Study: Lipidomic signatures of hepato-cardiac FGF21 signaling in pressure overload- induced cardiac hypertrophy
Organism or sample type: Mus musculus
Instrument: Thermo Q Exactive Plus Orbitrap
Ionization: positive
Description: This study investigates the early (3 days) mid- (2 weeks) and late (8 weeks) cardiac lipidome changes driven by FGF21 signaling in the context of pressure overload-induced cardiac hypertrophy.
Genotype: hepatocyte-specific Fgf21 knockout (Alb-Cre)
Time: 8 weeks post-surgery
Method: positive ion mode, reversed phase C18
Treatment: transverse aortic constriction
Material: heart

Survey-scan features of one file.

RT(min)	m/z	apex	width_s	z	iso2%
13.55	243.186	6.7e5	82	-	-
13.59	983.877	1.1e6	33	1	-
13.62	238.199	4.9e5	13	-	-
13.67	213.124	6.5e5	83	-	-
13.70	236.212	6.2e5	38	-	-
13.73	162.112	1.0e6	20	-	-
13.73	252.179	5.0e5	13	-	-
13.83	638.609	1.1e6	50	-	-
13.83	844.680	7.6e5	7	-	-
13.83	666.641	7.2e5	36	-	-
13.83	159.113	7.1e5	51	-	-
13.83	293.245	6.7e5	38	-	-
13.83	197.184	6.5e5	24	-	-
13.83	276.226	5.4e5	22	-	-
13.83	793.573	5.2e5	13	-	-
13.89	663.454	1.0e6	46	-	-
13.89	321.254	6.3e5	47	-	-
13.89	664.625	5.8e5	22	-	-
13.92	722.528	7.8e5	46	-	-
13.92	254.150	6.7e5	56	-	-
13.95	238.144	8.2e5	375	-	-
13.95	228.134	7.8e5	94	-	-
13.95	155.154	7.0e5	34	-	-
13.95	163.108	5.6e5	49	-	-
13.98	265.166	6.3e5	33	-	-
13.98	183.157	5.9e5	31	-	-
13.98	263.195	5.7e5	24	-	-
13.98	242.150	5.3e5	24	-	-
14.07	207.161	9.6e5	346	-	-
14.10	244.202	6.5e5	9	-	-
14.16	256.191	6.2e5	56	-	-
14.16	188.165	5.5e5	18	-	-
14.19	210.124	5.5e5	20	-	-
14.22	285.181	7.5e5	207	-	-
14.22	310.212	6.2e5	14	-	-
14.25	197.201	6.8e5	40	-	-
14.25	272.212	5.5e5	25	-	-
14.28	185.201	6.6e5	62	-	-
14.31	310.224	6.9e5	51	-	-
14.37	159.092	8.0e5	373	-	-
14.40	181.170	9.0e5	422	-	-
14.43	396.332	7.5e5	47	-	-
14.43	237.124	6.9e5	271	-	-
14.43	284.197	5.8e5	20	-	-
14.46	173.129	8.1e5	375	-	-
14.46	293.186	7.5e5	31	-	-
14.46	242.150	6.2e5	18	-	-
14.46	571.415	5.5e5	18	-	-
14.49	193.097	6.6e5	38	-	-
14.49	256.166	6.4e5	11	-	-
14.49	279.182	6.3e5	21	-	-
14.49	224.187	6.2e5	51	-	-
14.49	214.191	6.1e5	14	-	-
14.52	178.159	8.4e5	373	-	-
14.55	152.126	7.9e5	49	-	-
14.55	178.108	7.3e5	130	-	-
14.58	285.334	1.2e6	147	-	-
14.58	238.203	1.1e6	550	-	-
14.58	161.116	1.1e6	106	-	-
14.58	266.198	9.6e5	256	-	-
14.58	173.108	8.7e5	114	-	-
14.58	209.176	8.1e5	91	-	-
14.61	224.184	1.1e6	209	-	-
14.61	280.166	1.0e6	202	-	-
14.61	262.203	9.2e5	96	-	-
14.61	275.187	8.2e5	87	-	-
14.61	157.170	8.1e5	112	-	-
14.67	152.144	6.5e5	11	-	-
14.85	237.124	8.3e5	58	-	-
14.88	193.097	6.5e5	25	-	-
14.88	163.087	6.1e5	42	-	-
14.91	291.237	7.1e5	24	-	-
14.94	793.572	6.7e5	14	-	-
15.03	529.415	6.0e5	29	-	-
15.03	256.166	5.7e5	22	-	-
15.06	321.254	8.6e5	49	-	-
15.06	275.187	7.1e5	18	-	-
15.12	282.218	9.0e5	153	-	-
15.15	220.133	8.0e5	419	-	-
15.15	304.202	7.4e5	40	-	-
15.15	236.212	6.9e5	64	-	-
15.18	255.181	7.4e5	31	-	-
15.18	284.212	7.2e5	20	-	-
15.18	269.176	6.9e5	43	-	-
15.25	245.194	7.8e5	92	-	-
15.25	396.332	7.0e5	36	-	-
15.27	209.176	6.9e5	22	-	-
15.30	573.441	9.4e5	199	-	-
15.33	213.124	8.0e5	83	-	-
15.33	228.134	7.1e5	13	-	-
15.39	243.190	1.2e6	323	-	-
15.39	213.168	7.8e5	334	-	-
15.39	238.144	7.7e5	50	-	-
15.42	202.119	1.2e6	207	-	-
15.42	307.213	8.4e5	105	-	-
15.42	262.203	7.8e5	45	-	-
15.45	157.170	8.1e5	20	-	-
15.45	152.126	7.7e5	31	-	-
15.45	188.165	7.4e5	45	-	-
15.45	305.245	6.8e5	14	-	-
15.57	262.155	8.1e5	83	-	-
15.63	211.192	8.5e5	138	-	-
15.66	253.227	1.1e6	371	-	-
15.66	222.150	1.1e6	638	-	-
15.66	261.215	9.3e5	345	-	-
15.66	254.150	8.9e5	91	-	-
15.66	242.150	8.5e5	23	-	-
15.66	285.181	7.8e5	74	-	-
15.66	223.155	7.8e5	18	-	-
15.66	272.212	7.7e5	20	-	-
15.66	346.297	7.5e5	16	-	-
15.66	293.245	7.4e5	32	-	-
15.66	297.229	7.0e5	16	-	-
15.69	800.725	1.1e6	56	-	-
15.69	880.622	1.0e6	356	-	-
15.69	304.202	7.4e5	21	-	-
15.69	310.224	7.1e5	23	-	-
15.72	218.154	9.1e5	174	-	-
15.84	268.238	6.5e5	16	-	-
15.87	157.097	7.3e5	18	-	-
15.87	163.087	6.5e5	45	-	-
15.90	705.520	1.1e6	356	-	-
15.90	291.237	8.9e5	39	-	-
15.90	197.201	8.1e5	45	-	-
15.93	340.394	9.1e5	106	-	-
15.93	224.187	7.8e5	52	-	-
15.93	255.182	6.8e5	14	-	-
15.93	313.212	6.8e5	23	-	-
15.99	924.648	7.4e5	16	-	-
16.05	236.140	6.9e5	11	-	-
16.08	193.097	7.1e5	43	-	-
16.08	262.203	6.7e5	25	-	-
16.11	310.212	6.0e5	16	-	-
16.14	257.150	7.0e5	27	-	-
16.14	310.224	6.6e5	23	-	-
16.14	272.197	6.2e5	18	-	-
16.17	209.184	8.7e5	436	-	-
16.17	221.201	6.8e5	25	-	-
16.17	216.134	6.6e5	14	-	-
16.17	315.254	6.5e5	23	-	-
16.20	193.161	6.2e5	27	-	-
16.23	242.150	7.4e5	32	-	-
16.23	284.212	7.0e5	18	-	-
16.26	259.165	7.2e5	9	-	-
16.26	168.121	6.8e5	20	-	-
16.32	263.139	6.4e5	18	-	-
16.38	157.097	6.6e5	23	-	-
16.41	178.086	7.1e5	27	-	-
16.41	256.166	6.4e5	12	-	-
16.43	187.123	7.9e5	164	-	-
16.43	702.623	5.9e5	18	-	-
16.46	159.121	6.8e5	27	-	-
16.46	280.238	6.3e5	32	-	-
16.49	209.176	7.2e5	94	-	-
16.49	197.184	6.7e5	18	-	-
16.49	183.157	6.5e5	20	-	-
16.53	202.180	6.9e5	69	-	-
16.53	193.153	6.0e5	12	-	-
16.56	224.184	8.7e5	62	-	-
16.56	280.221	7.1e5	21	-	-
16.56	340.394	6.3e5	14	-	-
16.59	178.108	9.0e5	151	-	-
16.62	254.150	7.2e5	48	-	-
16.62	205.161	6.1e5	30	-	-
16.64	272.212	5.8e5	14	-	-
16.67	202.108	6.8e5	16	-	-
16.76	272.197	6.1e5	23	-	-
16.79	223.155	7.1e5	9	-	-
16.85	189.103	6.8e5	32	-	-
16.88	296.244	6.2e5	18	-	-
16.94	157.097	6.9e5	43	-	-
16.94	262.203	6.6e5	39	-	-
17.00	198.113	6.8e5	21	-	-
17.00	272.176	6.7e5	39	-	-
17.03	257.150	7.1e5	46	-	-
17.03	159.113	6.6e5	23	-	-
17.03	308.197	6.3e5	14	-	-
17.06	285.334	6.9e5	91	-	-
17.06	285.217	6.5e5	55	-	-
17.09	279.182	7.9e5	91	-	-
17.09	284.212	7.5e5	39	-	-
17.09	295.249	6.7e5	20	-	-
17.09	255.181	6.3e5	25	-	-
17.12	223.155	7.2e5	14	-	-
17.12	189.132	6.8e5	14	-	-
17.12	265.166	6.8e5	73	-	-
17.12	193.161	6.3e5	39	-	-
17.15	238.107	9.4e5	357	-	-
17.15	157.170	7.9e5	104	-	-
17.21	221.201	6.9e5	16	-	-
17.21	189.103	5.9e5	12	-	-
17.29	251.139	1.1e6	311	-	-
17.29	396.332	6.9e5	41	-	-
17.32	270.196	7.4e5	21	-	-
17.32	272.197	7.1e5	16	-	-
17.32	236.140	6.6e5	69	-	-
17.32	558.403	6.2e5	20	-	-
17.38	338.342	5.9e5	14	-	-
17.42	284.197	7.2e5	121	-	-
17.42	305.245	6.6e5	43	-	-
17.48	155.155	7.0e5	64	-	-
17.50	159.113	6.5e5	25	-	-
17.53	482.406	6.2e5	16	-	-
17.56	236.212	8.4e5	119	-	-
17.56	209.176	7.4e5	37	-	-
17.59	749.546	8.8e5	291	-	-
17.59	193.161	8.0e5	25	-	-
17.59	793.573	7.5e5	21	-	-
17.59	279.182	7.3e5	28	-	-
17.62	242.150	7.6e5	64	-	-
17.62	197.184	6.8e5	16	-	-
17.62	266.198	6.5e5	14	-	-
17.65	284.252	7.5e5	29	-	-
17.65	285.217	6.5e5	21	-	-
17.68	168.121	6.4e5	18	-	-
17.71	170.165	1.0e6	376	-	-
17.71	155.155	7.9e5	23	-	-
17.74	160.097	8.2e5	82	-	-
17.74	157.097	6.5e5	11	-	-
17.77	158.137	7.0e5	14	-	-
17.80	270.197	7.0e5	11	-	-
17.83	277.155	1.0e6	340	-	-
17.83	702.623	6.4e5	23	-	-
17.86	188.165	7.7e5	25	-	-
17.89	223.155	7.7e5	44	-	-
17.92	157.170	7.5e5	44	-	-
17.92	197.184	6.8e5	25	-	-
17.92	221.201	6.4e5	12	-	-
17.95	256.166	6.9e5	87	-	-
17.98	233.129	9.1e5	158	-	-
17.98	222.179	6.5e5	9	-	-
18.04	262.203	7.2e5	53	-	-
18.07	529.368	6.9e5	23	-	-
18.07	205.161	6.8e5	27	-	-
18.10	173.108	7.6e5	48	-	-
18.10	793.572	7.5e5	18	-	-
18.12	213.168	8.7e5	189	-	-
18.12	558.403	7.9e5	11	-	-
18.12	265.166	7.5e5	44	-	-
18.12	296.244	7.1e5	32	-	-
18.12	279.181	6.9e5	18	-	-
18.12	254.150	6.5e5	36	-	-
18.15	152.144	7.8e5	27	-	-
18.15	284.212	7.4e5	28	-	-
18.18	170.137	8.3e5	173	-	-
18.18	482.406	7.2e5	21	-	-
18.18	924.648	7.1e5	27	-	-
18.18	202.180	6.8e5	50	-	-
18.21	238.199	7.2e5	43	-	-
18.27	237.124	9.0e5	192	-	-
18.27	292.221	6.6e5	16	-	-
18.31	438.379	6.6e5	20	-	-
18.36	348.295	7.9e5	36	-	-
18.36	335.292	6.2e5	11	-	-
18.39	183.121	9.4e5	357	-	-
18.42	178.108	6.5e5	21	-	-
18.45	202.119	7.5e5	12	-	-
18.48	284.197	8.4e5	30	-	-
18.48	198.113	8.0e5	9	-	-
18.48	291.170	6.3e5	11	-	-
18.51	176.071	1.1e6	295	-	-
18.51	238.144	8.8e5	191	-	-
18.54	253.210	1.0e6	355	-	-
18.54	321.254	9.7e5	185	-	-
18.54	529.368	7.0e5	20	-	-
18.57	168.121	7.5e5	13	-	-
18.57	193.161	7.2e5	26	-	-
18.60	220.189	1.0e6	375	-	-
18.60	224.184	9.6e5	32	-	-
18.60	183.157	7.6e5	45	-	-
18.60	197.184	6.8e5	21	-	-
18.60	323.244	6.8e5	14	-	-
18.63	169.097	1.2e6	357	-	-
18.63	330.265	8.0e5	16	-	-
18.63	173.108	7.7e5	30	-	-
18.63	238.199	7.7e5	13	-	-
18.63	924.648	7.1e5	23	-	-
18.72	188.165	7.8e5	46	-	-
18.75	307.202	1.0e6	277	-	-
18.75	245.194	1.0e6	208	-	-
18.75	283.202	9.8e5	348	-	-
18.75	155.155	8.2e5	45	-	-
18.78	209.184	7.0e5	11	-	-
18.81	283.238	1.0e6	348	-	-
18.81	220.153	1.0e6	359	-	-
18.81	280.221	9.0e5	66	-	-
18.81	208.170	8.5e5	361	-	-
18.81	178.086	8.1e5	139	-	-
18.81	482.406	7.5e5	23	-	-
18.84	203.118	1.0e6	357	-	-
18.84	396.332	8.1e5	84	-	-
18.84	189.132	6.8e5	9	-	-
18.87	319.261	1.2e6	305	-	-
18.87	293.186	1.0e6	257	-	-
18.87	163.087	9.3e5	135	-	-
18.87	193.097	9.1e5	121	-	-
18.87	187.123	9.0e5	14	-	-
18.87	338.342	8.2e5	62	-	-
18.90	154.086	1.2e6	370	-	-
18.90	240.215	1.1e6	346	-	-
18.90	185.173	1.0e6	356	-	-
18.90	252.179	8.7e5	210	-	-
18.93	162.092	1.2e6	277	-	-
18.93	310.224	1.1e6	89	-	-
18.93	272.197	9.6e5	80	-	-
18.93	313.212	8.9e5	158	-	-
18.96	346.297	1.1e6	163	-	-
18.96	186.128	1.0e6	350	-	-
18.96	281.222	9.7e5	364	-	-
18.98	291.207	1.1e6	332	-	-
18.98	290.186	1.1e6	329	-	-
18.98	160.097	9.5e5	17	-	-
19.01	310.212	1.2e6	44	-	-
19.01	315.254	1.1e6	39	-	-
19.01	323.244	1.1e6	21	-	-
19.01	293.197	1.0e6	365	-	-
19.01	159.113	1.0e6	17	-	-
19.04	307.213	1.2e6	113	-	-
19.04	254.198	1.1e6	14	-	-
19.04	231.161	1.1e6	16	-	-
19.04	321.229	1.1e6	14	-	-
19.04	242.150	8.0e5	48	-	-
19.07	171.113	1.1e6	21	-	-
19.07	279.182	1.1e6	53	-	-
19.12	228.178	7.8e5	15	-	-
19.43	242.150	3.8e5	7	-	-
19.59	281.222	3.8e5	19	-	-
19.65	283.202	3.5e5	17	-	-
19.74	228.150	4.2e5	19	-	-
19.77	237.124	4.5e5	36	-	-
19.81	252.160	3.5e5	19	-	-
19.87	321.276	3.9e5	8	-	-
